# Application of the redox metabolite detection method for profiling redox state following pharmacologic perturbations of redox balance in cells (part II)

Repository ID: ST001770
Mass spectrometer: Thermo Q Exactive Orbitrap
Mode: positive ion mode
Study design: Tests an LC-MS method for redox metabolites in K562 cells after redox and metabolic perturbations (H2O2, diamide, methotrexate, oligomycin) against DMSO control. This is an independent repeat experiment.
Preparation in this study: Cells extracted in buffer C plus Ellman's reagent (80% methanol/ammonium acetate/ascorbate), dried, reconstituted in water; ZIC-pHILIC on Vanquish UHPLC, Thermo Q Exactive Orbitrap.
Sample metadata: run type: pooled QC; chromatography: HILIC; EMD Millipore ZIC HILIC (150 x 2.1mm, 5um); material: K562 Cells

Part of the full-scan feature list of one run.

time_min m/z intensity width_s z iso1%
9.23 147.085 2.7e5 13 - -
9.23 361.056 2.4e5 13 - -
9.23 551.073 2.0e5 17 - -
9.27 333.086 1.3e7 26 1 10
9.27 171.113 2.0e6 203 - -
9.27 148.004 1.5e6 17 - -
9.27 87.055 1.3e6 11 - -
9.27 398.033 9.0e5 11 - -
9.27 523.048 6.8e5 11 1 16
9.27 134.064 6.7e5 11 - -
9.27 273.018 5.2e5 13 - -
9.27 375.040 4.1e5 19 1 22
9.27 192.050 4.1e5 26 - -
9.27 567.050 3.9e5 17 1 20
9.27 420.015 3.4e5 13 - -
9.27 516.033 3.4e5 15 - -
9.27 470.025 3.1e5 15 1 20
9.27 383.039 2.9e5 13 - -
9.27 281.061 2.9e5 24 - -
9.27 773.076 2.8e5 9 - -
9.27 473.119 2.5e5 9 - -
9.27 373.037 2.5e5 13 - -
9.27 413.997 2.4e5 9 - -
9.27 500.055 2.3e5 15 - -
9.27 368.082 2.3e5 9 - -
9.27 465.015 2.1e5 13 - -
9.27 371.042 1.7e5 24 - -
9.27 449.037 1.7e5 11 - -
9.27 132.102 1.7e5 102 - -
9.27 377.028 1.7e5 17 - -
9.27 74.024 1.7e5 9 - -
9.30 155.043 1.0e7 15 1 4
9.30 156.077 9.0e6 35 - -
9.30 199.021 5.3e6 13 1 7
9.30 361.183 5.5e5 15 1 15
9.30 110.071 5.1e5 30 - -
9.30 391.018 2.8e5 22 - -
9.30 232.043 2.4e5 24 - -
9.30 375.053 2.3e5 15 - -
9.34 90.055 3.7e6 11 1 3
9.34 165.088 3.9e5 35 - -
9.34 171.017 3.8e5 13 - -
9.37 157.080 6.3e5 35 - -
9.37 177.025 1.7e5 15 - -
9.41 104.071 2.1e6 13 1 5
9.41 227.114 1.5e6 13 1 8
9.41 86.060 3.7e5 13 - -
9.41 87.044 3.6e5 11 - -
9.41 219.995 2.7e5 17 - -
9.41 214.995 2.0e5 19 - -
9.41 365.105 1.9e5 22 - -
9.45 221.003 9.3e5 15 1 7
9.45 263.073 2.7e5 13 - -
9.45 419.017 2.4e5 13 - -
9.45 397.022 2.2e5 15 - -
9.48 377.049 1.7e5 13 - -
9.55 106.050 5.2e5 7 - -
9.55 250.093 3.2e5 15 - -
9.55 298.096 2.8e5 15 - -
9.59 399.144 1.2e7 15 1 15
9.59 404.069 2.8e5 11 - -
9.59 238.045 2.4e5 11 - -
9.63 216.063 5.9e5 13 - -
9.63 76.039 3.9e5 13 - -
9.63 421.110 2.7e5 11 - -
9.66 184.062 8.6e5 15 - -
9.66 582.210 6.0e5 13 1 23
9.66 184.006 4.0e5 11 - -
9.66 538.134 3.6e5 17 - -
9.66 308.579 3.6e5 10 - -
9.66 369.073 2.5e5 13 - -
9.66 242.077 2.2e5 13 - -
9.66 386.112 1.8e5 9 - -
9.66 361.090 1.7e5 11 - -
9.70 184.073 2.6e8 15 1 5
9.70 367.139 4.8e7 11 1 11
9.70 148.060 2.2e7 13 1 6
9.70 206.055 8.4e6 19 1 6
9.70 130.050 5.6e6 13 - -
9.70 389.121 3.8e6 13 1 12
9.70 262.050 2.8e6 17 - -
9.70 395.161 2.4e6 15 1 13
9.70 427.106 1.5e6 11 1 14
9.70 550.205 8.5e5 9 1 13
9.70 185.070 8.5e5 15 - -
9.70 125.000 8.1e5 15 - -
9.70 84.044 7.9e5 13 - -
9.70 339.108 5.8e5 9 - -
9.70 102.055 5.6e5 13 - -
9.70 578.227 4.2e5 11 - -
9.70 98.984 3.1e5 24 - -
9.70 294.579 2.4e5 9 - -
9.70 156.042 2.2e5 11 - -
9.70 572.186 2.2e5 11 - -
9.70 378.123 2.1e5 11 2 31
9.70 104.107 2.0e5 11 - -
9.70 400.112 1.9e5 9 - -
9.70 449.087 1.9e5 11 - -
9.70 86.096 1.8e5 11 - -
9.73 353.108 7.0e5 15 1 15
9.73 176.055 5.0e5 15 - -
9.73 375.090 4.7e5 15 - -
9.73 381.103 4.5e5 13 - -
9.73 297.588 4.3e5 13 - -
9.73 184.139 3.9e5 11 - -
9.73 158.045 2.8e5 11 - -
9.73 184.087 2.7e5 9 - -
9.73 353.095 2.3e5 15 - -
9.73 184.056 2.1e5 17 - -
9.73 403.085 2.1e5 11 - -
9.77 222.029 1.3e6 17 - -
9.77 176.103 7.7e5 13 - -
9.77 159.076 6.5e5 13 - -
9.77 192.024 2.9e5 19 - -
9.77 284.032 2.4e5 22 - -
9.77 198.037 1.8e5 13 - -
9.81 417.143 6.3e5 19 - -
9.81 198.085 3.7e5 13 - -
9.81 228.037 2.8e5 30 - -
9.84 74.096 4.4e6 35 - -
9.84 139.123 8.5e5 77 - -
9.84 710.117 1.9e5 15 1 37
9.84 445.165 1.9e5 17 - -
9.84 162.076 1.7e5 13 - -
9.88 688.135 2.3e5 13 - -
9.88 361.074 2.2e5 11 - -
9.92 505.069 4.6e6 15 1 20
9.92 124.087 1.1e6 31 - -
9.92 134.045 7.9e5 13 - -
9.92 527.052 7.6e5 13 1 21
9.92 178.009 3.4e5 11 - -
9.92 549.034 1.9e5 15 - -
9.95 173.021 2.4e5 13 - -
9.95 195.003 1.7e5 11 - -
9.99 250.051 9.1e5 33 1 8
9.99 428.036 4.4e5 22 1 13
10.03 489.115 3.8e5 11 1 16
10.06 339.070 3.0e5 13 - -
10.10 212.043 1.3e7 11 1 4
10.10 423.079 9.1e5 11 - -
10.10 445.061 6.0e5 11 - -
10.10 237.996 5.0e5 15 - -
10.10 395.109 1.8e5 13 - -
10.10 136.048 1.8e5 15 - -
10.13 132.077 2.0e6 11 1 3
10.13 216.014 9.8e5 15 1 5
10.13 234.025 8.8e5 15 1 4
10.13 114.066 6.3e5 11 - -
10.13 245.113 1.9e5 11 - -
10.17 608.089 1.3e6 13 1 17
10.17 204.087 5.6e5 15 - -
10.17 138.055 1.8e5 15 - -
10.21 630.071 4.7e5 15 1 16
10.21 652.053 1.9e5 13 1 23
10.39 131.118 2.2e5 22 - -
10.43 241.031 5.1e5 13 - -
10.43 263.013 1.8e5 13 - -
10.46 123.040 3.1e5 365 1 12
10.50 124.087 1.0e6 190 - -
10.54 128.953 5.6e5 37 - -
10.61 104.107 3.0e6 22 1 5
10.72 223.075 3.9e5 17 - -
10.79 234.077 4.4e6 13 1 7
10.79 316.188 2.4e5 17 - -
10.79 244.066 2.3e5 15 - -
10.79 178.059 2.2e5 15 - -
10.79 178.993 2.1e5 13 - -
10.83 203.053 1.8e7 11 1 7
10.83 244.079 2.3e6 11 1 9
10.83 383.115 2.0e6 11 1 13
10.83 265.111 1.7e6 31 1 13
10.83 193.095 7.8e5 13 1 9
10.83 219.026 3.5e5 13 - -
10.83 122.071 3.3e5 35 - -
10.83 260.044 2.5e5 15 - -
10.83 175.119 2.2e5 17 - -
10.83 243.032 2.0e5 15 - -
10.83 399.081 1.9e5 11 - -
10.86 261.121 2.9e5 13 - -
10.90 156.077 2.1e6 22 1 7
11.01 529.970 6.9e5 24 1 26
11.01 570.999 2.8e5 26 1 28
11.01 287.063 1.9e5 18 - -
11.05 508.003 1.9e6 22 1 12
11.05 584.088 4.8e5 15 1 17
11.05 422.036 3.6e5 15 1 12
11.05 551.952 1.9e5 24 1 31
11.08 405.009 9.6e5 15 1 9
11.08 589.044 4.2e5 15 1 14
11.08 611.026 1.9e5 15 1 21
11.12 291.129 4.4e5 13 1 11
11.19 175.144 4.2e5 18 - -
11.30 427.095 8.8e5 13 1 16
11.30 305.097 4.2e5 11 - -
11.30 283.019 2.6e5 13 - -
11.30 449.077 2.5e5 13 - -
11.30 327.079 1.9e5 13 - -
11.34 188.176 2.0e5 66 - -
11.37 242.641 3.0e5 15 2 26
11.45 203.150 1.0e6 20 1 9
11.45 383.399 2.3e5 265 - -
11.45 262.907 1.7e5 66 - -
11.52 164.930 2.9e5 74 - -
11.56 142.948 5.1e5 77 - -
11.85 613.158 3.9e5 15 1 23
12.10 284.196 6.3e5 99 1 14
12.10 142.939 4.9e5 15 - -
12.10 262.887 3.8e5 11 - -
12.10 484.976 3.5e5 22 - -
12.10 502.002 2.3e5 24 - -
12.14 164.920 3.1e5 20 - -
12.14 506.942 2.1e5 26 - -
12.29 189.160 8.1e5 18 1 11
12.54 116.071 5.2e5 24 1 7
12.54 133.097 3.8e5 22 - -
12.58 115.087 1.7e5 22 - -
12.72 142.948 3.7e5 118 - -
12.72 320.001 2.5e5 20 - -
12.76 243.965 6.7e5 17 1 8
12.76 464.941 1.9e5 15 1 19
12.76 363.923 1.7e5 24 - -
12.80 250.051 1.9e5 26 - -
12.83 161.128 4.2e5 20 1 8
13.34 164.930 2.3e5 77 - -
13.56 124.087 7.9e5 46 - -
13.63 147.113 2.0e6 18 1 7
13.63 130.086 9.0e5 18 1 7
13.63 322.076 5.4e5 15 1 12
13.63 344.058 2.1e5 15 - -
13.63 169.095 1.9e5 20 - -
13.67 340.267 2.5e5 545 - -
13.71 137.071 3.4e6 24 1 8
14.00 175.119 1.9e7 9 - -
14.07 175.110 3.2e5 13 - -
14.18 175.111 5.3e5 15 - -
14.22 175.119 5.8e7 17 1 6
14.22 386.206 1.7e6 17 1 15
14.22 197.101 1.2e6 22 1 7
14.22 176.116 8.2e5 24 - -
14.22 349.230 5.5e5 15 1 10
14.22 219.083 4.9e5 22 - -
14.22 158.092 4.4e5 24 - -
14.22 130.098 3.2e5 22 - -
14.22 116.071 2.3e5 24 - -
14.22 371.212 1.9e5 13 - -
14.25 185.127 3.5e5 22 - -
14.25 175.126 2.6e5 22 - -
14.25 235.098 1.7e5 22 - -
14.29 175.127 4.2e5 20 - -
14.51 118.086 2.2e6 11 - -
14.76 189.135 1.8e5 24 - -
14.84 118.086 2.4e6 61 - -
15.06 339.264 1.2e6 549 - -
15.90 118.086 2.1e6 24 - -
16.22 124.087 5.9e5 9 - -
16.37 124.087 6.1e5 48 - -
16.74 197.017 1.8e5 204 - -
16.77 118.086 2.1e6 11 - -
16.85 139.123 5.6e5 20 - -
16.88 143.040 6.2e5 153 - -
17.06 198.001 1.9e5 256 - -
17.17 124.087 5.9e5 48 - -
17.43 139.123 5.5e5 39 - -
18.01 124.087 5.0e5 11 - -
18.05 139.123 7.0e5 31 - -
18.23 124.087 5.1e5 15 - -
18.41 143.040 7.6e5 112 - -
18.41 181.939 1.7e5 24 - -
18.45 124.087 4.8e5 24 - -
18.52 118.086 2.0e6 83 - -
18.52 139.123 6.8e5 28 - -
18.71 139.123 6.1e5 105 - -
18.74 218.949 2.3e5 153 - -
18.78 128.953 3.4e6 9 - -
18.78 202.922 2.0e5 39 - -
18.82 180.964 4.3e5 59 - -
18.85 226.904 1.7e5 15 - -
18.93 124.087 5.1e5 92 - -
18.96 582.272 1.8e5 41 1 22
19.03 592.802 3.3e5 28 - -
19.03 698.792 2.5e5 28 - -
19.07 380.874 1.5e6 33 1 4
19.07 446.846 1.4e6 33 - -
19.07 552.811 8.7e5 30 1 7
19.07 486.838 7.6e5 33 1 13
19.07 424.864 5.5e5 33 1 5
19.07 402.882 4.8e5 30 - -
19.07 658.774 4.1e5 28 1 8
19.07 530.829 3.5e5 28 - -
19.07 636.793 3.5e5 28 - -
19.07 614.810 3.4e5 28 - -
19.07 508.846 3.4e5 28 - -
19.07 316.188 2.7e5 35 1 19
19.07 676.810 2.5e5 28 - -
19.07 570.846 2.4e5 33 - -
19.07 720.775 2.3e5 28 - -
19.07 654.829 2.2e5 28 - -
19.07 486.864 2.1e5 33 - -
19.07 804.758 2.0e5 28 - -
19.07 764.738 2.0e5 28 - -
19.07 541.820 2.0e5 26 - -
19.07 166.975 1.9e5 24 - -
19.07 464.882 1.9e5 30 - -
19.07 782.774 1.8e5 28 - -
19.11 128.953 2.2e7 20 1 1
19.11 234.917 5.1e6 26 1 2
19.11 274.910 3.8e6 30 1 2
19.11 168.946 2.6e6 22 - -
19.11 340.881 2.2e6 33 1 3
19.11 234.077 7.2e5 35 1 8
19.11 318.899 6.5e5 30 - -
19.11 208.938 3.7e5 22 - -
19.11 296.918 3.6e5 26 - -
19.11 212.033 3.4e5 22 - -
19.11 252.928 2.4e5 26 - -
19.11 314.902 1.9e5 30 - -
19.22 592.828 3.2e5 30 - -
19.36 484.843 2.1e5 26 - -
19.40 286.928 3.0e5 26 - -
19.40 378.879 2.2e5 31 - -
19.47 484.895 2.9e5 24 - -
19.51 140.971 5.1e5 101 - -
19.62 250.891 2.6e5 13 - -
19.65 144.927 1.3e6 15 - -
19.65 184.920 1.7e5 13 - -
19.65 306.858 1.7e5 11 - -
19.69 266.865 3.1e5 15 - -
19.73 200.894 2.0e5 37 - -
19.73 322.832 1.9e5 15 - -
19.76 160.901 1.8e6 11 - -
19.80 282.839 3.8e5 31 - -
19.80 162.899 2.9e5 33 - -
19.83 94.930 3.7e5 11 - -
19.83 216.868 3.0e5 26 - -
19.83 338.806 2.1e5 26 - -
19.87 250.051 1.1e6 35 1 7
19.87 298.813 5.6e5 24 - -
19.87 332.162 2.5e5 33 1 21
19.87 354.779 2.2e5 20 - -
19.87 232.040 2.0e5 26 - -
19.91 176.875 2.9e6 24 1 1
19.91 314.787 3.3e5 20 - -
19.91 232.841 1.8e5 20 - -
20.16 118.086 1.6e6 24 - -
20.35 118.086 1.8e6 24 - -
20.49 128.953 5.3e5 22 - -
20.60 124.087 4.0e5 13 - -
20.64 128.953 5.1e5 11 - -
20.78 118.086 1.9e6 13 - -
20.78 139.123 4.9e5 13 - -
20.93 128.953 5.0e5 9 - -
